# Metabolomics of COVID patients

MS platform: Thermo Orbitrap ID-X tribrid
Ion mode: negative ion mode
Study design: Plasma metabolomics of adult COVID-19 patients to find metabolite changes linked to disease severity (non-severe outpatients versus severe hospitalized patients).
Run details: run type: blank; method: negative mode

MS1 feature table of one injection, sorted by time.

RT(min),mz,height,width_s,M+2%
14.01,415.0116,2.9e4,139,-
14.01,248.9735,2.0e4,44,-
14.01,142.9786,1.8e4,13,-
14.01,157.0083,1.8e4,13,-
14.01,385.0217,1.7e4,11,-
14.01,101.9279,1.5e4,6,-
14.01,313.2313,1.5e4,6,-
14.02,462.8687,2.4e4,39,-
14.02,484.9936,1.9e4,23,-
14.02,207.0003,1.9e4,11,-
14.02,315.0202,1.8e4,25,-
14.02,217.1033,1.8e4,12,-
14.02,176.9050,1.7e4,31,-
14.02,229.1030,1.7e4,10,-
14.02,358.9135,1.5e4,15,-
14.02,443.0044,1.5e4,9,-
14.02,534.8754,1.4e4,4,-
14.02,325.1769,4.0e5,254,-
14.02,352.9112,4.0e4,156,-
14.02,232.9265,3.7e4,137,-
14.02,338.9998,2.6e4,15,-
14.02,460.8725,2.4e4,118,-
14.02,479.0228,2.3e4,68,-
14.02,205.0046,2.2e4,110,-
14.02,317.1171,1.8e4,24,-
14.02,251.0055,1.8e4,18,-
14.02,307.1879,1.7e4,9,-
14.02,439.0096,1.6e4,4,-
14.02,475.0102,1.5e4,4,-
14.02,366.9918,1.5e4,7,-
14.02,353.1923,1.4e4,5,-
14.03,342.9920,2.4e4,150,-
14.03,318.9942,2.4e4,5,-
14.03,376.9956,2.1e4,11,-
14.03,551.0207,1.8e4,6,-
14.03,329.0155,1.8e4,4,-
14.03,395.0056,1.7e4,4,-
14.03,532.9936,1.7e4,13,-
14.03,403.1884,1.5e4,6,-
14.03,114.9867,1.5e4,4,-
14.04,196.9798,2.0e4,5,-
14.04,306.9951,2.0e4,17,-
14.04,343.0112,1.7e4,38,-
14.04,110.9734,1.6e4,18,-
14.04,410.9980,1.5e4,4,-
14.04,273.9536,1.5e4,7,-
14.04,463.0287,1.4e4,11,-
14.04,363.9341,2.0e4,14,-
14.04,340.9765,1.8e4,22,-
14.04,200.8544,1.8e4,16,-
14.05,266.9802,3.3e4,42,-
14.05,164.8918,2.9e4,47,-
14.05,393.8851,2.7e4,160,-
14.05,418.9863,2.2e4,146,-
14.05,296.9443,2.1e4,61,-
14.05,481.0188,1.9e4,12,-
14.05,477.0066,1.8e4,13,-
14.05,198.9779,1.7e4,13,-
14.05,362.9986,1.7e4,6,-
14.05,529.0191,1.7e4,5,-
14.05,325.8989,1.7e4,13,-
14.05,462.9916,1.6e4,3,-
14.05,269.2062,1.5e4,6,-
14.05,547.0092,1.5e4,10,-
14.06,355.0118,7.5e4,161,-
14.06,356.9904,2.7e4,91,-
14.06,402.9921,2.4e4,135,-
14.06,431.0041,2.1e4,5,-
14.06,453.0074,1.9e4,29,-
14.06,256.9991,1.9e4,21,-
14.06,398.9977,1.8e4,11,-
14.06,533.0304,1.7e4,16,-
14.06,479.0031,1.7e4,4,-
14.06,268.9992,1.4e4,6,-
14.07,349.0214,2.0e4,17,-
14.07,286.9896,1.8e4,14,-
14.07,426.8994,1.7e4,3,-
14.07,220.8725,1.6e4,7,-
14.07,404.9201,1.3e4,3,-
14.07,254.9804,4.2e4,147,-
14.07,644.8374,1.9e4,22,-
14.07,412.9954,1.8e4,20,-
14.07,101.9279,1.7e4,2,-
14.07,509.8686,1.5e4,4,-
14.08,474.2756,2.0e4,19,-
14.08,376.9769,1.7e4,17,-
14.08,159.9784,1.6e4,6,-
14.08,498.8383,1.5e4,2,-
14.08,185.0777,1.4e4,3,-
14.09,304.9028,3.8e4,67,-
14.09,329.1531,2.1e4,44,-
14.09,447.8995,2.0e4,11,-
14.09,427.0112,1.9e4,11,-
14.09,401.0132,1.4e4,6,-
14.09,419.1832,1.4e4,6,-
14.09,318.9946,2.4e4,4,-
14.09,298.9859,1.8e4,3,-
14.09,295.9476,1.5e4,4,-
14.10,160.8891,4.6e4,75,-
14.10,280.9790,2.4e4,22,-
